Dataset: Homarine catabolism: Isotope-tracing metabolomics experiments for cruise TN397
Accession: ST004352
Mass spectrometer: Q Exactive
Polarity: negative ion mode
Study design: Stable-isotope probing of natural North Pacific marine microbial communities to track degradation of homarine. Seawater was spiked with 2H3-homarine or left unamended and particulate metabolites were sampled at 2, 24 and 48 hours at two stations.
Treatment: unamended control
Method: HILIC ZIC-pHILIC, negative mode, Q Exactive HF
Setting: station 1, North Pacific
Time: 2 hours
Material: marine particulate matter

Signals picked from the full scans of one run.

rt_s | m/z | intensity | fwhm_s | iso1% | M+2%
353 | 214.081 | 1.3e5 | 16 | - | -
353 | 311.169 | 5.0e4 | 28 | - | -
354 | 61.037 | 8.4e4 | 18 | - | -
354 | 157.011 | 7.4e4 | 26 | - | -
355 | 61.036 | 1.5e5 | 22 | - | -
355 | 191.093 | 8.9e4 | 110 | - | -
355 | 100.003 | 6.3e4 | 39 | - | -
355 | 221.155 | 4.9e4 | 7 | - | -
356 | 210.059 | 1.9e5 | 35 | - | -
356 | 213.089 | 8.2e4 | 6 | - | -
356 | 128.009 | 5.5e4 | 12 | - | -
357 | 61.004 | 8.5e4 | 13 | - | -
357 | 116.933 | 5.8e4 | 33 | - | -
358 | 82.960 | 8.3e4 | 31 | - | -
359 | 68.024 | 7.5e4 | 39 | - | -
360 | 189.078 | 1.9e5 | 35 | - | -
360 | 120.019 | 8.0e4 | 8 | - | -
361 | 169.051 | 8.1e4 | 30 | - | -
361 | 213.089 | 8.0e4 | 16 | - | -
361 | 96.019 | 5.7e4 | 32 | - | -
362 | 93.028 | 7.6e4 | 14 | - | -
362 | 116.034 | 6.2e4 | 13 | - | -
362 | 131.043 | 4.6e4 | 6 | - | -
362 | 189.089 | 4.5e4 | 37 | - | -
363 | 227.202 | 6.6e4 | 14 | - | -
363 | 228.070 | 5.7e4 | 17 | - | -
363 | 152.038 | 5.7e4 | 15 | - | -
364 | 61.018 | 4.8e5 | 4 | - | -
364 | 141.001 | 9.3e4 | 31 | - | -
364 | 96.008 | 9.1e4 | 20 | - | -
364 | 119.034 | 6.5e4 | 58 | - | -
364 | 90.009 | 4.1e5 | 19 | - | -
364 | 65.997 | 2.9e5 | 29 | - | -
364 | 108.019 | 2.8e5 | 12 | - | -
364 | 76.987 | 2.7e5 | 12 | - | -
364 | 84.019 | 2.1e5 | 12 | - | -
364 | 98.035 | 1.8e5 | 20 | - | -
364 | 160.062 | 1.4e5 | 18 | - | -
364 | 117.020 | 1.3e5 | 10 | - | -
364 | 94.040 | 1.2e5 | 11 | - | -
364 | 79.029 | 1.1e5 | 28 | - | -
364 | 93.045 | 1.0e5 | 21 | - | -
364 | 137.046 | 9.9e4 | 12 | - | -
364 | 85.040 | 9.5e4 | 73 | - | -
364 | 121.059 | 8.9e4 | 17 | - | -
364 | 94.004 | 8.6e4 | 19 | - | -
364 | 188.057 | 8.3e4 | 35 | - | -
364 | 199.073 | 7.9e4 | 32 | - | -
364 | 146.054 | 7.8e4 | 51 | - | -
364 | 155.036 | 6.7e4 | 24 | - | -
364 | 249.178 | 6.5e4 | 7 | - | -
364 | 187.073 | 5.6e4 | 25 | - | -
364 | 230.105 | 5.4e4 | 15 | - | -
364 | 96.044 | 5.4e4 | 8 | - | -
364 | 154.061 | 5.1e4 | 12 | - | -
364 | 115.014 | 4.8e4 | 7 | - | -
364 | 164.065 | 4.2e4 | 5 | - | -
365 | 164.046 | 7.8e4 | 17 | - | -
365 | 196.063 | 7.6e4 | 17 | - | -
365 | 115.006 | 4.7e4 | 30 | - | -
365 | 226.943 | 4.3e4 | 13 | - | -
366 | 83.043 | 4.3e4 | 13 | - | -
368 | 61.027 | 1.2e5 | 51 | - | -
368 | 129.055 | 5.7e4 | 48 | - | -
368 | 137.071 | 4.3e4 | 12 | - | -
369 | 104.024 | 1.8e5 | 16 | - | -
370 | 91.039 | 1.7e5 | 20 | - | -
370 | 176.094 | 4.4e4 | 10 | - | -
371 | 61.001 | 5.5e5 | 53 | - | -
371 | 184.062 | 1.1e5 | 15 | - | -
372 | 76.987 | 3.9e5 | 12 | - | -
372 | 123.019 | 6.7e4 | 71 | - | -
372 | 325.185 | 4.6e4 | 5 | - | -
373 | 228.089 | 5.1e4 | 10 | - | -
374 | 125.035 | 1.7e5 | 16 | - | -
374 | 161.046 | 1.4e5 | 30 | - | -
374 | 112.051 | 1.2e5 | 6 | - | -
374 | 126.030 | 5.8e4 | 25 | - | -
374 | 191.057 | 5.4e4 | 6 | - | -
374 | 117.055 | 1.6e5 | 37 | - | -
374 | 78.966 | 7.6e4 | 139 | - | -
375 | 95.979 | 5.2e5 | 4 | - | -
376 | 230.105 | 4.4e4 | 7 | - | -
376 | 215.010 | 4.3e4 | 20 | - | -
377 | 122.035 | 5.1e5 | 11 | - | -
377 | 148.051 | 5.0e5 | 33 | - | -
377 | 172.007 | 2.7e5 | 16 | - | -
377 | 161.083 | 2.0e5 | 28 | - | -
377 | 158.046 | 1.5e5 | 24 | - | -
377 | 110.043 | 1.1e5 | 28 | - | -
377 | 80.024 | 9.0e4 | 27 | - | -
377 | 61.004 | 8.9e4 | 15 | - | -
377 | 117.019 | 8.6e4 | 14 | - | -
377 | 76.003 | 8.5e4 | 27 | - | -
377 | 149.082 | 8.0e4 | 24 | - | -
377 | 99.055 | 6.3e4 | 20 | - | -
377 | 147.056 | 4.7e4 | 28 | - | -
377 | 187.098 | 4.4e4 | 7 | - | -
377 | 134.054 | 4.4e4 | 16 | - | -
379 | 61.010 | 4.9e4 | 9 | - | -
